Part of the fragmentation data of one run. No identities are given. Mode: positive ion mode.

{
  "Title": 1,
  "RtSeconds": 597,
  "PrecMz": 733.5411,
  "mass_to_charge": [115.0749, 131.0677, 155.1794, 157.1294, 169.1907, 170.0943, 184.0711, 209.1471, 217.1509, 240.8777, 264.1388, 269.2418, 279.2720, 285.8175, 300.1650, 308.2884, 347.1092, 358.1204, 421.2941, 443.3466, 533.3420, 591.5283, 592.5747, 593.8473, 633.4874, 727.9349, 731.7136, 733.5426],
  "rel_int": [9, 6, 5, 8, 9, 6, 25, 5, 6, 7, 7, 9, 6, 9, 7, 9, 8, 7, 6, 7, 5, 6, 7, 7, 6, 9, 6, 100]
}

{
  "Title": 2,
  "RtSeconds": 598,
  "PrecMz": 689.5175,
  "mass_to_charge": [82.9449, 109.0996, 164.0005, 167.1184, 184.0691, 190.9003, 205.1092, 215.1229, 231.1489, 239.0887, 247.0876, 256.9327, 298.2431, 349.8851, 399.2402, 417.2607, 451.3815, 467.2803, 467.3232, 486.7071, 549.2932, 551.5178, 589.5105, 591.3459, 607.8708, 686.4566, 687.4953, 689.5181],
  "rel_int": [3, 3, 4, 3, 3, 3, 4, 3, 4, 3, 3, 4, 3, 3, 4, 4, 3, 3, 3, 3, 3, 3, 3, 3, 4, 3, 4, 100]
}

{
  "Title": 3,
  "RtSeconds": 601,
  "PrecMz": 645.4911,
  "mass_to_charge": [89.0568, 120.9635, 123.1155, 135.0852, 157.1245, 164.0743, 213.9291, 216.9109, 251.1002, 255.1387, 273.2097, 281.0955, 284.1734, 310.2847, 337.2842, 390.3416, 443.2506, 447.2652, 476.3431, 479.0150, 507.4291, 508.4461, 510.9907, 575.3300, 584.2710, 594.8992, 623.4763, 645.4903],
  "rel_int": [5, 7, 5, 5, 5, 6, 5, 5, 5, 6, 7, 7, 5, 6, 6, 5, 6, 5, 5, 6, 5, 5, 7, 7, 5, 8, 6, 100]
}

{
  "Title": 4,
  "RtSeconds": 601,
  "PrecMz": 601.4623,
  "mass_to_charge": [116.1136, 135.0067, 164.9922, 177.1318, 216.1211, 230.2370, 257.2386, 267.0935, 280.9589, 297.2038, 308.2850, 319.3062, 361.8203, 371.2621, 388.4040, 390.3260, 413.2787, 435.3678, 473.2980, 488.5111, 500.6591, 543.4155, 565.3277, 598.4427, 599.4022, 599.4655, 599.6464, 601.4637],
  "rel_int": [9, 6, 9, 7, 10, 7, 6, 5, 6, 5, 5, 6, 6, 7, 7, 6, 5, 5, 6, 8, 5, 8, 5, 6, 5, 10, 5, 100]
}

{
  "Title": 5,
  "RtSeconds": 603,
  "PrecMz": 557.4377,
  "mass_to_charge": [87.0441, 89.0623, 95.0872, 121.0639, 133.0848, 161.1313, 199.1446, 238.9194, 302.8087, 302.8329, 312.3010, 313.3381, 321.1734, 334.9915, 343.8465, 347.1349, 389.8426, 407.6883, 457.2746, 474.8816, 479.2146, 485.3086, 501.4283, 515.3356, 515.7012, 536.3022, 555.4171, 557.4380],
  "rel_int": [5, 9, 8, 7, 7, 6, 6, 9, 6, 7, 5, 5, 5, 5, 4, 6, 6, 6, 8, 7, 6, 4, 7, 5, 6, 6, 4, 100]
}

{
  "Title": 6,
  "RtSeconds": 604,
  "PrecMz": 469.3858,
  "mass_to_charge": [82.9466, 177.1291, 181.0849, 198.2201, 200.8483, 233.0536, 278.0243, 278.8735, 283.1253, 285.0317, 341.1978, 343.0620, 345.2377, 390.2708, 397.4228, 423.3406, 429.3866, 439.2376, 466.5261, 467.2068, 467.5576, 469.3851],
  "rel_int": [10, 12, 14, 10, 5, 12, 14, 11, 7, 12, 8, 7, 6, 8, 6, 6, 8, 11, 20, 12, 14, 100]
}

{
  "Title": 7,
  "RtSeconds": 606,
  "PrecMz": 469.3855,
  "mass_to_charge": [116.0514, 184.8870, 193.0239, 201.0765, 214.9973, 218.0745, 251.2008, 255.2814, 291.0977, 302.0724, 302.3765, 304.9711, 313.2995, 327.1790, 367.4111, 369.2537, 385.1784, 422.4576, 426.7954, 428.3121, 435.3136, 436.3137, 458.1465, 466.5303, 467.3658, 467.5436, 469.3872],
  "rel_int": [9, 8, 3, 5, 9, 5, 6, 6, 4, 4, 7, 7, 8, 7, 4, 5, 6, 11, 8, 6, 6, 7, 7, 16, 6, 13, 100]
}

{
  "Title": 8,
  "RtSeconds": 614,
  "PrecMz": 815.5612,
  "mass_to_charge": [132.1077, 157.1271, 159.1343, 167.0927, 175.1366, 176.1359, 184.0733, 185.0711, 186.1246, 209.1014, 215.1458, 233.1796, 235.1585, 244.1666, 273.1901, 274.1931, 291.2158, 302.2059, 309.2248, 367.2859, 445.1152, 523.3682, 529.3470, 566.7705, 811.5974, 812.9678, 813.6858, 815.5579],
  "rel_int": [7, 11, 7, 7, 19, 8, 100, 6, 15, 8, 7, 9, 6, 9, 8, 7, 14, 6, 7, 7, 6, 8, 7, 7, 16, 7, 10, 15]
}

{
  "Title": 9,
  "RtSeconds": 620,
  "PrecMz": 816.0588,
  "mass_to_charge": [117.0925, 175.1349, 177.1107, 184.0476, 184.0752, 184.2122, 186.1300, 203.1284, 215.1390, 233.1683, 244.1655, 257.1655, 273.1868, 331.2081, 503.3138, 568.8167, 587.5466, 588.5518, 633.5831, 645.5021, 676.6356, 734.4397, 737.5351, 774.5075, 796.7041, 811.6477, 813.6853, 814.4080],
  "rel_int": [13, 10, 10, 10, 100, 10, 10, 11, 12, 11, 10, 10, 11, 11, 11, 12, 12, 11, 10, 11, 10, 10, 13, 11, 11, 11, 11, 11]
}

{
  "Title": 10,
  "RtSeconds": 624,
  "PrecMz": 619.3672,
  "mass_to_charge": [123.1377, 130.0979, 185.1307, 232.9174, 258.9314, 283.2663, 284.8073, 285.8214, 291.2542, 297.2076, 300.8374, 316.0364, 333.9488, 336.9415, 349.2425, 351.9516, 353.9632, 359.0394, 455.9864, 478.0067, 515.3158, 540.0121, 558.0143, 561.4311, 616.5841, 616.6609, 617.4856, 619.3685],
  "rel_int": [23, 20, 20, 18, 23, 17, 16, 20, 21, 19, 17, 19, 16, 17, 20, 17, 16, 19, 17, 23, 24, 41, 26, 17, 26, 17, 17, 100]
}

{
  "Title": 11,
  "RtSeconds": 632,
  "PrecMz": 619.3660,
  "mass_to_charge": [135.0044, 189.0184, 254.2758, 254.9991, 264.2697, 264.9957, 303.2208, 327.0211, 338.3364, 339.1486, 383.0049, 384.8120, 393.9750, 442.2927, 450.9550, 512.7446, 540.0020, 558.0196, 559.5143, 565.5876, 573.3648, 576.0024, 602.6059, 603.9807, 616.5813, 617.3713, 617.5018, 619.3675],
  "rel_int": [20, 19, 23, 23, 27, 19, 20, 21, 20, 20, 20, 27, 31, 22, 24, 21, 49, 31, 74, 23, 25, 20, 20, 23, 26, 26, 21, 100]
}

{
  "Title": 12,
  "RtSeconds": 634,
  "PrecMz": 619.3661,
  "mass_to_charge": [91.0528, 117.9633, 194.8348, 209.9447, 284.2946, 307.9612, 336.1213, 342.7794, 363.1381, 367.3778, 373.9680, 374.8950, 377.3353, 381.9094, 392.0370, 465.3666, 496.2797, 518.6592, 519.3204, 540.0234, 559.5183, 560.5270, 574.3779, 581.4167, 616.2568, 617.3923, 617.5739, 619.3689],
  "rel_int": [41, 35, 49, 31, 34, 42, 35, 37, 34, 37, 32, 44, 45, 35, 39, 33, 33, 41, 43, 38, 67, 76, 41, 43, 43, 67, 65, 100]
}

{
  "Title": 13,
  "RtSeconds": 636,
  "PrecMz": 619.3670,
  "mass_to_charge": [133.9902, 134.0891, 177.0473, 221.1089, 223.0938, 226.9852, 256.2643, 267.9424, 290.2170, 329.9757, 330.9622, 343.9984, 352.0789, 391.3166, 492.5443, 516.3208, 527.2866, 540.0204, 552.9896, 553.6817, 558.0140, 559.5142, 560.5137, 573.3620, 600.5226, 617.4460, 617.5956, 619.3652],
  "rel_int": [14, 15, 16, 15, 16, 18, 17, 16, 14, 15, 18, 16, 27, 21, 17, 28, 15, 17, 16, 14, 15, 29, 19, 16, 15, 18, 17, 100]
}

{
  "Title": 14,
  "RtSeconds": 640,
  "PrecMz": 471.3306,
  "mass_to_charge": [142.9024, 176.0697, 187.1399, 188.0274, 214.1267, 215.0993, 235.1276, 266.9860, 269.2482, 273.2981, 276.8157, 280.8719, 298.3148, 322.3501, 337.2875, 371.1660, 427.2922, 427.4115, 428.2791, 429.2793, 450.5071, 464.9965, 468.3588, 469.3402, 469.3810, 469.4565, 469.5340, 471.3301],
  "rel_int": [11, 11, 13, 12, 11, 13, 7, 9, 10, 6, 11, 7, 11, 6, 11, 7, 7, 9, 6, 11, 7, 9, 10, 10, 14, 9, 10, 100]
}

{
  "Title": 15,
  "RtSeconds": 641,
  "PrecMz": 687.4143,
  "mass_to_charge": [116.0750, 127.0997, 133.0849, 157.1244, 181.1331, 190.9005, 192.0393, 222.1503, 233.9162, 251.0308, 305.0927, 321.2163, 359.2008, 376.2424, 430.7099, 468.8109, 519.3417, 549.4991, 559.5231, 567.4279, 592.5789, 598.2928, 601.4233, 601.6183, 660.3123, 669.4153, 685.4276, 687.4153],
  "rel_int": [13, 16, 14, 13, 11, 10, 12, 11, 11, 12, 15, 12, 11, 10, 12, 11, 11, 11, 15, 14, 10, 16, 10, 13, 10, 13, 19, 100]
}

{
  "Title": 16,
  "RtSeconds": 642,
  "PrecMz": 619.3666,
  "mass_to_charge": [184.8819, 197.0188, 204.9741, 214.1358, 258.2952, 285.1327, 292.9188, 307.9572, 335.2977, 353.3556, 353.9462, 397.1935, 451.0397, 457.9940, 492.3104, 510.6766, 520.3712, 540.0066, 556.5431, 558.0185, 559.3979, 559.5005, 560.5153, 561.4638, 573.3676, 604.2547, 616.5892, 619.3669],
  "rel_int": [13, 13, 12, 14, 13, 15, 12, 11, 17, 17, 19, 13, 12, 11, 12, 11, 11, 26, 14, 16, 14, 11, 17, 12, 11, 11, 15, 100]
}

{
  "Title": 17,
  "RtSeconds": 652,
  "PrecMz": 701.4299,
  "mass_to_charge": [87.0444, 101.0935, 107.0612, 125.1356, 184.1667, 186.9935, 195.1652, 206.8886, 215.1438, 245.1111, 256.1596, 383.2782, 389.2477, 419.1967, 430.9134, 447.2196, 481.8002, 582.2802, 589.3622, 591.3546, 596.4484, 606.5644, 645.0135, 675.4482, 698.4404, 698.4968, 698.9504, 701.4335],
  "rel_int": [15, 12, 15, 10, 14, 11, 10, 13, 16, 11, 12, 11, 11, 11, 11, 11, 10, 11, 10, 12, 12, 14, 11, 13, 13, 11, 26, 100]
}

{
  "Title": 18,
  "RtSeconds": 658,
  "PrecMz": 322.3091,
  "mass_to_charge": [95.0814, 110.0627, 111.0694, 124.1099, 152.1117, 186.2246, 209.1183, 221.0967, 223.0963, 236.2018, 283.3226, 322.3101],
  "rel_int": [14, 15, 13, 6, 13, 9, 12, 15, 10, 10, 8, 100]
}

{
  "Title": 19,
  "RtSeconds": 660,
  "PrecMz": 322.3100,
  "mass_to_charge": [95.0120, 97.0512, 107.0610, 110.0598, 110.0636, 110.0871, 111.0709, 140.1359, 149.0240, 158.0703, 166.1356, 193.0489, 194.1581, 197.1136, 204.7948, 208.1682, 231.1126, 236.1471, 258.7585, 269.3301, 282.3234, 320.2945, 322.3102],
  "rel_int": [4, 9, 7, 10, 9, 4, 10, 5, 4, 7, 5, 5, 4, 6, 7, 5, 6, 5, 9, 7, 6, 7, 100]
}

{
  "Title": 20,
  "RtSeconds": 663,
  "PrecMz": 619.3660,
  "mass_to_charge": [123.0165, 169.1575, 222.9811, 242.8413, 244.9585, 248.9130, 264.2621, 279.0833, 311.2523, 338.3406, 338.9552, 345.2237, 368.3652, 381.1327, 409.7671, 457.9775, 461.2376, 478.9592, 507.4568, 515.3149, 523.6053, 540.0052, 560.5323, 573.3603, 574.3634, 617.3328, 617.5897, 619.3647],
  "rel_int": [15, 19, 12, 13, 17, 13, 15, 14, 18, 12, 13, 17, 16, 16, 17, 13, 13, 15, 15, 14, 17, 31, 18, 14, 16, 12, 21, 100]
}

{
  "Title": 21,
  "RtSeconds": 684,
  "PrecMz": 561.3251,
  "mass_to_charge": [106.9625, 107.9679, 158.9658, 216.9227, 218.9240, 248.9222, 270.9344, 274.9837, 284.2841, 308.1108, 309.3227, 325.2121, 326.7841, 327.3306, 393.2023, 415.2737, 457.1861, 457.2977, 469.3281, 501.4737, 504.3088, 515.3141, 515.3906, 536.3676, 537.5837, 559.3860, 559.5143, 561.3274],
  "rel_int": [11, 11, 11, 10, 12, 14, 12, 10, 12, 11, 11, 10, 10, 16, 14, 10, 13, 21, 10, 12, 11, 20, 15, 12, 11, 61, 100, 66]
}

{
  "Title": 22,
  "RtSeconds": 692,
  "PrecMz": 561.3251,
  "mass_to_charge": [90.9750, 132.9866, 142.0178, 159.1144, 179.8969, 226.9494, 228.9572, 231.0494, 256.2707, 275.2510, 284.2993, 296.9164, 308.2191, 310.3087, 322.3437, 370.9793, 371.2320, 389.2747, 393.2893, 399.1771, 508.8055, 515.3163, 517.3231, 542.5500, 558.8766, 559.3817, 559.5190, 561.3269],
  "rel_int": [14, 12, 12, 19, 10, 10, 12, 16, 14, 11, 12, 10, 12, 11, 17, 10, 12, 10, 14, 14, 10, 10, 10, 15, 11, 100, 50, 41]
}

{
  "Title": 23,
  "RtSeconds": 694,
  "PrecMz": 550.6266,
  "mass_to_charge": [87.0423, 109.1027, 140.9040, 208.9547, 214.8459, 220.1049, 226.2578, 252.9842, 254.2853, 255.2806, 256.2608, 282.3145, 284.3174, 298.3511, 299.3047, 428.9750, 451.7151, 464.5341, 481.2058, 492.5458, 516.4016, 530.5273, 535.5751, 547.3939, 548.5060, 548.5757, 548.6177, 550.6220],
  "rel_int": [10, 13, 13, 15, 10, 16, 11, 12, 13, 18, 9, 15, 11, 12, 9, 10, 10, 15, 12, 11, 11, 13, 12, 11, 12, 10, 10, 100]
}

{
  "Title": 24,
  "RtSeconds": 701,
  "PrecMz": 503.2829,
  "mass_to_charge": [230.9974, 236.9355, 251.1628, 284.8134, 291.1246, 303.7017, 318.9897, 326.3057, 343.1795, 353.1194, 365.1207, 399.1919, 399.2383, 415.2282, 437.1941, 439.3164, 457.2762, 457.8612, 458.2789, 495.7158, 500.5249, 501.3481, 501.5261, 503.2794],
  "rel_int": [15, 10, 11, 11, 13, 18, 8, 8, 11, 9, 11, 8, 25, 12, 8, 8, 17, 6, 7, 7, 13, 11, 11, 100]
}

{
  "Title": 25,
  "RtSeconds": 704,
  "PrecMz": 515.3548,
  "mass_to_charge": [70.1004, 135.0115, 176.0647, 184.8819, 221.1207, 231.7811, 241.9744, 242.8596, 252.9117, 256.2578, 257.2675, 264.8730, 283.2635, 284.2770, 287.1585, 295.1617, 301.0959, 363.7901, 391.2104, 418.9884, 426.8029, 455.2967, 469.2953, 469.3231, 512.5740, 513.4159, 513.5214, 515.3571],
  "rel_int": [13, 11, 25, 14, 14, 10, 15, 11, 12, 13, 12, 14, 14, 14, 16, 11, 10, 13, 11, 10, 10, 12, 11, 25, 12, 14, 12, 100]
}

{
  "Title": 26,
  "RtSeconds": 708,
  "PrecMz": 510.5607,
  "mass_to_charge": [136.0436, 149.1042, 153.8578, 177.1109, 187.0697, 192.1030, 195.1179, 213.2439, 222.8268, 237.1780, 240.2646, 243.2565, 254.2477, 254.2839, 255.3075, 256.2654, 257.8771, 282.3157, 283.2649, 290.0005, 299.3431, 318.7897, 391.2736, 470.3885, 492.5405, 504.9568, 508.5818, 510.5618],
  "rel_int": [13, 12, 13, 13, 13, 12, 14, 12, 14, 16, 11, 15, 13, 30, 13, 41, 13, 20, 13, 15, 13, 22, 12, 23, 22, 13, 100, 76]
}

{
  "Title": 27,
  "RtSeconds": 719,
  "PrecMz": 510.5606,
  "mass_to_charge": [99.1264, 118.0669, 132.0803, 132.1056, 133.0843, 136.0410, 166.1641, 178.0381, 231.2128, 233.8286, 247.9262, 248.1648, 254.2851, 256.2657, 269.3045, 270.3178, 271.3210, 282.2838, 282.3145, 283.2643, 284.2644, 284.2922, 334.8232, 343.8181, 399.1734, 449.0625, 508.5798, 510.5601],
  "rel_int": [16, 15, 17, 15, 13, 31, 14, 15, 15, 15, 14, 50, 28, 34, 15, 21, 15, 13, 15, 17, 13, 32, 13, 14, 13, 14, 100, 88]
}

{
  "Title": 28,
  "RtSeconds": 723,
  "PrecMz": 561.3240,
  "mass_to_charge": [106.9518, 148.9630, 162.0485, 199.9533, 260.2183, 279.1455, 282.2842, 298.2667, 338.1568, 371.2386, 390.9540, 405.1955, 408.4953, 445.0010, 457.2733, 471.6727, 480.1984, 480.8215, 502.8045, 506.2023, 509.2660, 515.1504, 517.8248, 518.5579, 559.3817, 559.4473, 559.5194, 561.3229],
  "rel_int": [15, 15, 14, 11, 9, 12, 12, 14, 10, 10, 12, 16, 16, 16, 12, 10, 11, 17, 17, 10, 14, 15, 18, 12, 100, 15, 32, 94]
}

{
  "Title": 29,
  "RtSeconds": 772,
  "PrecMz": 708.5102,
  "mass_to_charge": [99.0788, 115.9616, 173.0236, 206.9053, 218.9152, 226.9402, 268.9975, 274.8782, 303.1413, 309.1933, 309.2877, 336.9303, 351.1394, 439.1943, 443.2089, 495.2712, 496.2685, 551.3296, 551.7093, 552.3331, 607.3896, 608.3967, 609.4004, 663.4523, 664.4553, 665.4541, 670.6096, 705.4401],
  "rel_int": [10, 11, 10, 10, 9, 8, 9, 8, 9, 8, 11, 11, 10, 14, 9, 36, 23, 83, 9, 28, 91, 48, 13, 100, 27, 18, 8, 8]
}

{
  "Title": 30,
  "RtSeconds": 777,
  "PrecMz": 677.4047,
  "mass_to_charge": [216.9251, 242.2800, 333.8897, 354.3942, 363.1765, 383.1381, 386.9825, 438.3085, 439.0704, 439.2045, 440.1978, 446.7637, 474.8249, 494.8207, 495.2642, 495.3581, 496.2664, 532.6713, 551.3275, 551.4028, 552.3303, 552.4459, 607.3909, 608.3931, 608.4691, 663.4540, 664.4512, 677.4031],
  "rel_int": [3, 3, 3, 3, 3, 3, 2, 3, 3, 17, 3, 3, 3, 3, 64, 3, 14, 3, 88, 5, 29, 3, 100, 24, 6, 51, 12, 11]
}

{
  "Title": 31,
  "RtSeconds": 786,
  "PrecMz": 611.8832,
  "mass_to_charge": [87.0497, 154.8700, 157.1517, 165.9203, 176.0697, 200.1249, 216.9235, 226.9489, 235.1734, 270.9732, 274.1137, 290.1352, 312.0411, 327.3300, 351.2395, 352.9478, 384.3167, 393.2017, 401.7459, 410.8492, 415.2852, 481.1618, 590.6108, 591.5822, 609.3381, 609.5474, 610.3256, 610.3575],
  "rel_int": [23, 26, 35, 26, 28, 32, 38, 20, 19, 24, 29, 23, 26, 26, 24, 26, 27, 20, 23, 21, 26, 21, 21, 27, 100, 24, 34, 28]
}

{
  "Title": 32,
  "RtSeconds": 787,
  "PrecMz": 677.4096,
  "mass_to_charge": [90.9691, 131.0358, 157.1219, 162.0537, 189.1112, 216.9228, 285.8376, 286.3083, 309.2803, 383.1354, 389.2582, 392.8904, 402.2282, 414.9045, 434.0206, 439.2034, 495.2664, 496.2691, 551.3278, 552.3281, 576.4982, 578.5093, 607.3914, 608.3940, 663.4557, 664.4494, 675.7921, 677.4086],
  "rel_int": [8, 8, 9, 8, 9, 8, 10, 10, 8, 10, 9, 9, 9, 9, 9, 14, 60, 12, 100, 13, 10, 8, 53, 22, 50, 9, 11, 21]
}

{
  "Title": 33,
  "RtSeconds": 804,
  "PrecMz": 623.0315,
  "mass_to_charge": [102.0929, 103.0027, 125.9934, 210.8637, 212.0749, 254.9192, 280.9984, 310.9988, 311.9425, 323.0569, 324.2262, 333.9478, 341.7264, 347.9054, 405.3314, 413.9737, 415.9803, 417.0179, 425.4286, 426.9633, 430.0660, 477.9868, 489.6707, 520.0117, 540.0065, 558.0197, 605.5439, 623.0341],
  "rel_int": [24, 27, 26, 24, 22, 27, 22, 22, 31, 23, 23, 22, 24, 22, 27, 30, 51, 24, 28, 22, 26, 32, 26, 24, 100, 27, 28, 58]
}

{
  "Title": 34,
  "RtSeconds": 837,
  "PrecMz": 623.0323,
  "mass_to_charge": [82.0259, 125.9906, 271.9592, 281.9726, 287.9421, 288.9248, 289.9390, 331.9679, 351.9666, 353.0190, 373.9699, 393.9764, 394.1051, 402.8824, 404.2881, 438.0554, 455.9873, 475.9995, 477.9918, 492.7510, 520.7833, 540.0059, 541.0001, 541.0546, 547.2077, 558.0153, 566.2258, 623.0319],
  "rel_int": [14, 11, 13, 11, 19, 13, 12, 12, 15, 11, 13, 18, 13, 15, 11, 11, 32, 18, 22, 11, 13, 100, 15, 11, 13, 50, 12, 68]
}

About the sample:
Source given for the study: Homo sapiens
MS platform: maXis
Preparation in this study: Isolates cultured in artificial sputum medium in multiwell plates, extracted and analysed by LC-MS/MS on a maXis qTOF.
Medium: artificial sputum medium
Material: culture
Study: CF Strains ASM Media
